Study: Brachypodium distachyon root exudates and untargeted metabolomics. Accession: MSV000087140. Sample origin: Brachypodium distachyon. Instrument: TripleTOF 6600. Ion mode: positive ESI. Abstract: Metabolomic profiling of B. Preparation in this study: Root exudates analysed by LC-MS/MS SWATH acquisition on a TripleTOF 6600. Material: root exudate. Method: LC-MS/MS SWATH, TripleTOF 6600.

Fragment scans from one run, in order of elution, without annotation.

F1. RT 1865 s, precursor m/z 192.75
56.049;10
61.010;10
70.064;23
72.935;7
79.020;15
100.075;97
108.010;8
114.090;25
116.033;14
118.922;9
119.917;7
152.035;13
174.004;9
175.007;10
176.000;11
179.995;100
180.997;14
189.981;21

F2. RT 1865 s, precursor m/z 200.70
57.934;20
59.929;10
79.020;21
100.075;17
100.990;11
101.077;9
116.032;21
119.915;15
120.922;20
135.947;36
137.941;11
163.951;12
179.993;100
180.995;45
181.991;46
195.971;34
197.062;16
198.058;13

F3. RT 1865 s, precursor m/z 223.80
55.055;6
79.020;15
87.981;8
94.064;38
95.086;7
100.989;7
103.005;100
104.006;13
105.002;14
128.943;7
130.958;8
136.074;72
142.988;8
146.994;54
147.993;8
148.991;10
174.004;8
196.058;6

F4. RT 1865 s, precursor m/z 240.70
58.065;100
79.020;11
81.069;30
84.081;7
84.959;13
90.005;10
123.115;25
140.141;7
148.961;38
163.983;47
164.984;9
165.981;10
179.994;34
180.995;7
181.990;8
195.971;17
196.060;15
218.030;25

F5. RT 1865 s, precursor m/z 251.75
79.020;43
100.074;16
119.915;34
120.923;17
134.940;46
135.946;17
136.934;15
153.891;26
155.890;29
168.915;37
170.914;76
172.910;46
174.004;37
196.061;72
218.030;100
219.029;21
220.027;21
234.008;41

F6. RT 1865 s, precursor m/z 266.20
79.020;46
101.949;25
117.020;22
118.922;29
133.947;34
134.938;68
136.936;34
136.952;30
179.994;88
180.992;24
195.971;71
196.061;100
218.028;27
234.008;44
242.983;46
249.979;34
251.979;45
258.005;51

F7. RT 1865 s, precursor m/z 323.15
79.020;17
152.943;7
163.983;12
168.172;39
170.914;9
179.961;8
195.971;9
196.061;49
210.218;13
214.177;100
215.179;13
218.030;24
234.007;20
237.130;24
249.978;14
251.980;32
253.974;13
258.007;21

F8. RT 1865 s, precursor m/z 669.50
196.062;100
197.063;6
214.177;6
218.038;25
219.028;5
234.014;28
251.980;8
391.114;9
402.098;8
413.084;37
414.085;10
415.080;9
429.060;20
445.031;9
447.032;16
449.028;7
608.137;6
624.113;6

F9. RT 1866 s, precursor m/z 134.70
50.972;33
57.934;16
58.988;100
61.010;8
62.989;88
72.937;17
73.974;12
74.977;38
75.980;15
78.013;14
81.990;26
82.991;64
84.959;11
85.962;13
90.005;9
91.004;9
101.998;11
102.969;9

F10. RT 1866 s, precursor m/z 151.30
55.933;12
57.934;100
59.929;50
61.009;13
61.927;19
62.017;11
62.989;38
72.937;80
74.936;18
78.012;10
79.019;10
102.928;18
119.914;11
120.924;20
124.916;11
135.947;19
137.942;15
139.939;17

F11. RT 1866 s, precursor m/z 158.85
56.963;4
57.935;17
58.064;7
59.929;8
61.010;13
62.017;4
62.989;12
63.997;56
78.011;4
79.020;100
81.015;4
100.074;6
105.898;3
119.915;10
120.923;9
121.910;3
135.946;8
137.941;3

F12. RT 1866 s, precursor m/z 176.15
55.932;4
56.942;5
57.934;19
58.987;8
61.010;6
70.064;11
72.935;6
79.020;17
94.063;4
101.002;100
101.920;6
101.998;7
119.916;4
120.921;6
121.911;4
132.937;4
134.955;21
135.948;6
